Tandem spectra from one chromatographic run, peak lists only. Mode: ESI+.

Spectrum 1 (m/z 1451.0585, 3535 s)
# m/z  Abundance
563.609  28
605.698  61
606.665  100
607.702  46
703.663  36
704.646  35
746.686  56
747.765  58
748.649  62
749.695  27

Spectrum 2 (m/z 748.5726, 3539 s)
# m/z  Abundance
184.027  16
185.034  4
605.697  8
606.730  15
607.678  100

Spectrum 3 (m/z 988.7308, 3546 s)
# m/z  Abundance
264.215  20
352.129  29
378.235  20
598.444  20
646.795  64
808.693  27
824.904  22
946.835  17
970.293  29
970.995  100

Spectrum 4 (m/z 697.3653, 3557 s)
# m/z  Abundance
305.318  19
323.320  100
340.024  28
678.914  5
680.264  74

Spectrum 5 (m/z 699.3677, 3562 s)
# m/z  Abundance
306.348  3
323.352  65
340.129  15
341.130  9
342.029  19
681.006  7
682.327  100

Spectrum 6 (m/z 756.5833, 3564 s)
# m/z  Abundance
146.982  15
184.074  19
363.290  56
364.293  100
365.296  61
392.297  11
393.296  18
394.299  11
551.547  11
697.516  35

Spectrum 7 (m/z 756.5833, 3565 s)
# m/z  Abundance
363.334  17
364.340  36
365.322  28
391.355  5
392.352  68
393.353  100
394.324  53
615.656  29
697.610  55
738.670  28

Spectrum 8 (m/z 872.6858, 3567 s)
# m/z  Abundance
183.972  9
309.313  40
464.392  12
687.673  100
731.690  71
790.777  12
812.646  14
813.674  46
814.805  41
854.740  14

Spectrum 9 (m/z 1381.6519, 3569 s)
# m/z  Abundance
549.890  35
769.945  47
777.767  48
788.878  100
796.859  55
814.599  89
852.970  34
872.536  64
1044.788  61
1189.633  31

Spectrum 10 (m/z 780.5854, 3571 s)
# m/z  Abundance
388.320  19
389.315  11
390.300  16
392.333  46
393.315  54
394.295  25
418.325  18
639.629  100
721.567  29
762.604  21

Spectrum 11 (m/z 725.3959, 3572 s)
# m/z  Abundance
361.406  28
364.309  100
365.307  62
600.613  44
601.603  90
627.603  91
666.634  32
681.570  98
682.592  51
707.668  24

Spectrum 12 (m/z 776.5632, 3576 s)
# m/z  Abundance
120.966  8
164.009  23
184.074  100
185.077  5
307.300  4
385.274  8
465.238  6
613.557  8
635.538  14
733.515  50

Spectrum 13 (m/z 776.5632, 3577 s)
# m/z  Abundance
184.035  23
385.337  6
392.383  14
414.352  9
483.377  3
591.671  8
635.671  12
653.674  8
732.836  6
733.647  100

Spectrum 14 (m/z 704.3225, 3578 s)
# m/z  Abundance
184.056  78
339.374  12
340.410  22
364.267  69
365.333  85
366.341  42
378.377  13
392.418  15
563.670  100
686.621  37

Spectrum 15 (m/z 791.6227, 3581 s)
# m/z  Abundance
125.000  6
184.073  100
185.077  31
186.078  20

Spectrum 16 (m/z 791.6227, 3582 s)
# m/z  Abundance
183.982  100
184.975  31
185.974  16

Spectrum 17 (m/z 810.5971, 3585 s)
# m/z  Abundance
146.982  100
184.074  40
467.254  6
605.552  51
627.533  74
751.525  20
810.604  7

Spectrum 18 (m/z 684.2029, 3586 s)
# m/z  Abundance
149.045  29
221.085  48
225.043  26
281.051  18
285.010  19
341.018  100
355.070  59
359.029  71
400.985  15
429.089  27

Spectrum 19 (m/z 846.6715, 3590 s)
# m/z  Abundance
146.983  4
164.009  5
184.074  100
661.614  19
663.562  4
683.584  4
705.571  15
787.559  4

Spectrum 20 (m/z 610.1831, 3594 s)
# m/z  Abundance
149.045  19
221.085  35
222.085  18
281.051  20
282.052  15
285.010  21
286.010  14
355.071  74
356.071  100
401.986  16

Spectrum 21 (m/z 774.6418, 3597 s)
# m/z  Abundance
183.975  100
184.945  13
185.921  4
605.593  4
632.636  4
633.611  33
731.526  20
774.642  4

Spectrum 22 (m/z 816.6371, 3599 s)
# m/z  Abundance
183.992  100
184.969  24
185.947  8
631.608  10
693.569  3
757.555  10
773.575  5

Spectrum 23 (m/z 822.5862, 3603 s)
# m/z  Abundance
183.986  21
681.630  100
762.649  9
763.625  10

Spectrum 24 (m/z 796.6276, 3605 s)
# m/z  Abundance
184.005  54
654.820  5
655.654  100
736.624  24
737.608  19
752.669  4

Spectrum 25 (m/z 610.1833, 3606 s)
# m/z  Abundance
149.045  16
221.085  35
239.095  11
266.999  14
281.052  24
285.010  28
299.062  15
355.071  100
400.985  17
415.037  9

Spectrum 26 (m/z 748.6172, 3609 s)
# m/z  Abundance
184.011  100
184.996  24
186.006  8
364.305  11
385.331  4
605.681  6
606.737  10
607.693  68

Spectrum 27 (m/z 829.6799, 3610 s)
# m/z  Abundance
183.975  100
630.628  9
644.737  3
667.746  8
688.724  3
770.743  3
786.661  13
811.871  33

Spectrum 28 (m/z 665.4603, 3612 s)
# m/z  Abundance
497.272  3
552.333  29
553.336  60
608.395  24
609.399  100
665.452  48

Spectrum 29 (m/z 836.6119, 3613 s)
# m/z  Abundance
146.982  100
184.074  76
207.998  4
631.566  49
652.596  3
653.546  89
777.537  17

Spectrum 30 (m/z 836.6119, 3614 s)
# m/z  Abundance
651.624  11
653.625  16
777.568  100

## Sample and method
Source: Homo sapiens
Instrument: LTQ Orbitrap Velos
Sample: treatment: MERS-CoV delta16 mutant infection; material: Calu-3 2B4 cells; time: 0 hours; method: lipidomics, positive mode
Project: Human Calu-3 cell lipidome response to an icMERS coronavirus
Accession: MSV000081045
